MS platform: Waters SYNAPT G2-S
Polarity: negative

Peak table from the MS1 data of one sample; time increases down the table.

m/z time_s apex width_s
139.113 362 5.8e2 20
271.155 365 1.4e3 42
479.154 365 9.8e2 32
291.120 365 6.6e2 25
475.200 365 5.4e2 28
397.113 365 5.3e2 25
493.169 365 4.5e2 48
475.217 370 1.5e3 44
399.164 370 1.3e3 20
567.200 370 8.4e2 20
473.201 374 9.4e2 52
429.137 374 6.4e2 28
412.168 374 6.1e2 33
520.219 377 1.0e3 20
287.149 377 1.0e3 49
443.156 377 1.0e3 20
459.186 377 8.1e2 25
463.121 377 7.1e2 33
485.200 377 7.0e2 73
279.159 382 8.7e2 36
501.232 382 8.4e2 69
547.273 382 8.0e2 33
209.118 382 5.5e2 33
531.278 386 1.4e3 49
293.139 386 9.8e2 41
369.226 386 6.9e2 50
517.263 386 6.4e2 41
362.162 386 4.5e2 37
255.160 391 1.4e3 49
157.014 391 1.2e3 50
415.161 391 9.7e2 33
295.155 391 9.2e2 33
103.004 391 6.6e2 33
487.217 391 5.2e2 74
375.165 394 1.4e3 22
247.095 394 1.4e3 36
417.175 394 1.4e3 36
283.154 394 6.3e2 77
545.258 394 6.2e2 54
525.195 394 4.5e2 24
401.180 399 1.4e3 49
371.243 399 9.6e2 74
565.262 399 8.2e2 52
317.196 399 5.3e2 32
385.222 399 4.9e2 54
375.148 402 1.4e3 20
461.182 402 1.2e3 29
365.124 402 1.2e3 24
315.181 402 9.8e2 61
475.253 402 7.7e2 57
553.261 402 7.2e2 37
441.137 406 1.4e3 29
495.183 406 1.1e3 61
499.252 406 1.1e3 57
281.621 406 1.0e3 32
351.217 406 8.4e2 44
481.166 406 7.1e2 41
578.264 406 7.1e2 44
453.247 406 6.8e2 49
311.185 406 5.8e2 40
232.059 411 1.4e3 37
519.315 411 1.4e3 33
641.351 411 1.1e3 41
485.274 411 7.3e2 25
441.247 411 7.1e2 52
439.232 411 5.9e2 50
429.247 411 5.8e2 40
399.200 411 5.8e2 77
521.330 414 1.0e3 32
353.197 414 8.5e2 54
451.232 414 8.3e2 32
503.284 414 6.1e2 45
475.290 414 5.0e2 20
329.196 414 4.7e2 40
543.280 414 4.4e2 24
489.305 414 3.4e2 49
563.283 419 1.4e3 40
491.226 419 1.2e3 49
443.264 419 6.6e2 37
311.167 419 6.1e2 80
584.230 419 6.0e2 32
237.149 419 5.4e2 80
309.170 419 4.6e2 42
469.205 423 1.3e3 29
457.243 423 1.1e3 37
493.204 423 1.0e3 41
341.196 423 9.4e2 32
501.268 423 9.1e2 65
347.185 423 8.3e2 33
505.298 423 5.4e2 28
479.263 423 5.3e2 52
402.195 428 1.5e3 29
539.284 428 1.4e3 37
491.320 428 7.5e2 37
369.227 428 6.7e2 57
323.186 428 4.6e2 44
503.320 431 9.9e2 37
433.242 431 9.6e2 28
419.264 431 6.2e2 20
541.299 431 4.3e2 28
339.216 431 3.9e2 40
297.170 435 1.2e3 73
239.084 435 9.7e2 15
351.162 435 9.2e2 28
431.263 435 4.5e2 40
541.261 435 4.3e2 25
195.913 435 4.0e2 60
258.055 435 3.4e2 17
481.279 439 1.0e3 20
469.278 439 8.0e2 53
501.305 439 7.3e2 45
410.199 439 6.7e2 28
455.264 439 6.7e2 57
471.111 439 5.8e2 28
523.254 439 4.7e2 20
447.258 443 1.1e3 36
609.362 443 1.0e3 48
459.258 443 8.8e2 28
197.155 443 6.8e2 28
367.213 443 6.0e2 25
327.217 443 5.2e2 45
457.276 443 5.1e2 25
531.316 443 5.0e2 25
445.278 443 4.8e2 17
483.295 443 4.3e2 56
513.304 443 3.9e2 40
263.104 443 3.0e2 32
393.190 448 1.5e3 25
483.256 448 1.5e3 17
469.241 448 1.1e3 60
269.175 448 1.1e3 23
433.280 448 5.3e2 21
291.156 448 4.8e2 28
383.205 448 4.8e2 25
146.961 448 3.2e2 52
301.202 448 2.6e2 33
151.923 448 2.5e2 49
209.155 451 1.2e3 20
335.186 451 9.7e2 28
496.260 451 8.8e2 23
279.159 451 7.8e2 36
479.266 451 7.7e2 15
494.247 451 5.2e2 28
337.200 451 3.7e2 25
527.284 451 3.3e2 41
539.243 451 2.3e2 25
243.879 451 2.1e2 23
485.310 451 1.8e2 40
381.228 456 1.1e3 20
277.142 456 9.8e2 40
471.294 456 5.9e2 20
461.274 456 4.7e2 15
242.944 456 3.6e2 45
305.176 456 2.2e2 28
473.274 459 1.2e3 20
465.210 459 9.6e2 20
221.154 459 6.4e2 28
225.069 459 5.7e2 33
394.173 459 5.0e2 36
442.255 459 4.3e2 28
483.260 459 3.0e2 28
287.610 459 2.4e2 44
279.613 463 1.2e3 33
257.176 463 1.1e3 20
409.184 463 6.7e2 15
593.364 463 3.1e2 20
410.860 463 2.8e2 43
199.852 463 2.1e2 67
268.868 463 1.9e2 53
359.206 468 7.0e2 33
600.227 468 5.4e2 40
150.915 468 3.5e2 31
223.170 468 3.3e2 20
393.171 471 1.4e3 40
480.275 471 2.5e2 28
148.920 471 2.2e2 52
337.184 471 2.2e2 33
511.290 471 2.0e2 16
441.252 476 1.1e3 16
473.309 476 3.2e2 25
166.910 476 2.8e2 25
335.224 476 1.9e2 31
176.860 476 1.4e2 44
102.949 479 4.7e2 36
195.905 479 2.2e2 49
465.101 479 2.2e2 44
241.179 479 1.7e2 21
102.933 484 2.8e2 76
194.924 484 2.6e2 52
186.933 484 2.2e2 48
497.310 484 1.7e2 25
176.895 484 1.6e2 61
485.279 487 9.3e2 16
146.924 487 4.4e2 31
398.866 487 2.2e2 33
330.879 487 2.0e2 84
146.939 491 6.9e2 112
375.239 491 4.2e2 31
241.182 491 3.3e2 61
327.217 491 1.7e2 23
158.870 491 1.5e2 23
529.303 495 6.8e2 16
411.237 495 4.2e2 20
423.237 495 2.3e2 20
118.933 495 1.2e2 33
343.248 499 8.5e2 21
174.864 499 3.4e2 92
269.130 499 2.2e2 21
489.275 499 1.8e2 33
494.817 499 1.2e2 28
614.825 499 9.6e1 33
271.064 504 1.3e3 31
240.910 504 3.5e2 91
187.941 504 3.3e2 76
330.898 504 2.2e2 92
157.932 504 1.8e2 48
171.103 504 1.1e2 36
407.186 507 2.4e2 28
271.229 512 5.6e2 24
250.841 512 2.4e2 84
251.133 515 1.2e3 15
269.212 515 6.7e2 72
192.929 515 5.3e2 59
328.905 515 5.0e2 48
473.284 515 3.9e2 49
524.296 515 1.6e2 20
352.087 515 1.5e2 31
260.916 519 3.6e2 44
191.019 519 2.0e2 48
192.911 519 1.6e2 28
150.916 523 6.3e2 92
313.237 523 4.5e2 33
398.889 523 3.4e2 84
315.253 527 1.4e3 16
343.248 527 1.4e3 16
279.165 527 3.2e2 35
309.173 532 6.1e2 96
328.902 532 5.3e2 115
365.231 532 4.1e2 16
267.144 532 2.1e2 76
258.914 535 2.5e2 59
312.171 540 2.1e2 36
196.921 540 1.8e2 33
102.949 543 5.0e2 81
255.197 543 3.5e2 36
305.082 543 1.9e2 53
212.002 547 2.9e2 108
306.821 551 2.3e2 25
407.186 560 1.2e3 60
311.201 560 9.8e2 32
183.012 560 4.1e2 81
353.200 560 3.5e2 149
308.918 560 2.0e2 28
279.162 563 2.7e2 52
378.275 563 2.7e2 60
439.273 563 2.4e2 28
263.104 563 2.0e2 57
326.903 568 9.0e2 53
256.846 568 7.9e2 37
258.916 568 6.0e2 73
698.782 568 3.8e2 81
824.731 568 3.6e2 40
682.808 568 3.2e2 28
620.766 568 3.0e2 24
272.882 568 2.2e2 72
190.928 571 9.0e2 89
478.847 571 6.0e2 72
546.833 571 4.7e2 97
442.806 571 4.5e2 97
294.830 571 4.4e2 53
154.947 571 4.4e2 37
309.150 571 4.0e2 32
614.822 571 3.8e2 48
646.765 571 3.7e2 80
264.857 571 3.7e2 33
217.853 571 3.1e2 28
398.884 571 3.0e2 40
732.811 571 2.4e2 48
832.756 571 2.3e2 52
216.854 575 1.3e3 33
410.860 575 9.4e2 68
118.927 575 8.8e2 28
377.274 575 8.7e2 40
114.934 575 8.7e2 60
199.851 575 5.8e2 28
134.062 575 5.4e2 57
341.206 575 5.2e2 52
100.926 575 4.9e2 48
179.055 575 3.9e2 125
298.158 575 3.7e2 37
836.759 575 3.4e2 28
818.780 575 3.2e2 48
384.770 575 3.1e2 28
209.080 575 3.0e2 25
571.347 575 3.0e2 28
814.781 575 2.7e2 52
452.758 575 2.3e2 32
368.796 575 2.3e2 28
171.946 575 1.9e2 41
206.898 580 1.1e3 81
578.780 580 6.5e2 73
630.795 580 5.4e2 77
177.903 580 4.9e2 44
176.895 580 3.8e2 53
191.056 580 3.6e2 65
184.916 580 3.5e2 101
365.234 580 3.4e2 28
348.818 580 3.2e2 32
462.878 580 2.7e2 70
840.701 580 2.3e2 33
722.699 580 2.0e2 53
769.733 580 1.9e2 45
496.819 580 1.7e2 60
307.158 583 1.3e3 33
358.845 583 8.2e2 37
426.833 583 8.2e2 77
766.771 583 7.8e2 17
510.793 583 5.5e2 45
704.728 583 2.8e2 53
400.832 583 2.4e2 28
416.804 583 2.3e2 37
720.764 583 2.2e2 28
822.717 583 2.2e2 40
102.957 588 1.5e3 249
652.791 588 4.6e2 24
239.836 588 4.3e2 65
830.742 588 4.2e2 28
750.795 588 3.7e2 57
774.790 588 3.6e2 48
392.877 588 3.2e2 37
395.892 588 3.0e2 41
244.975 588 2.8e2 20
284.839 588 2.7e2 60
125.929 588 2.4e2 81
379.271 588 2.2e2 37
390.782 588 2.1e2 60
222.841 591 1.2e3 52
562.807 591 6.7e2 57
720.781 591 5.4e2 28
500.835 591 5.1e2 37
834.758 591 5.0e2 48
510.879 591 4.1e2 85
187.098 591 3.5e2 274
814.696 591 3.5e2 17
236.842 591 2.4e2 32
342.872 596 1.3e3 73
101.934 596 1.1e3 101
782.735 596 6.3e2 25
494.820 596 5.7e2 68
798.713 596 4.2e2 40
846.706 596 4.0e2 32
332.844 596 3.5e2 40
275.886 596 3.3e2 85
300.812 596 3.2e2 61
780.727 596 3.2e2 45
806.737 596 3.1e2 40
728.708 596 2.3e2 35
159.893 596 2.0e2 25
107.050 596 1.9e2 28
306.823 600 8.4e2 81
714.755 600 5.5e2 72
432.852 600 5.3e2 24
772.714 600 5.3e2 32
710.744 600 4.5e2 28
820.701 600 4.2e2 37
594.754 600 3.9e2 52
348.897 600 3.5e2 25
568.815 600 3.2e2 28
328.808 600 3.2e2 93
198.865 600 2.9e2 33
841.782 600 2.7e2 57
377.271 603 8.4e2 68
348.887 603 7.4e2 12
267.903 603 6.3e2 23
142.928 603 4.8e2 57
662.741 603 4.0e2 73
798.806 603 3.4e2 37
263.960 603 3.2e2 93
646.773 603 3.2e2 37
689.832 603 3.1e2 45
544.826 603 2.4e2 28
323.220 608 1.1e3 16
128.928 608 9.7e2 88
201.859 608 5.8e2 52
358.846 611 7.1e2 53
290.858 611 6.0e2 77
312.835 611 5.5e2 68
814.681 611 3.2e2 65
757.822 611 2.9e2 28
313.837 611 2.4e2 28
848.713 611 2.4e2 40
434.189 611 1.7e2 48
212.910 616 8.9e2 125
374.816 616 5.9e2 57
730.815 616 4.8e2 73
806.730 616 4.4e2 23
782.748 616 4.2e2 28
730.729 616 3.8e2 85
343.873 616 2.3e2 48
257.048 616 1.5e2 36
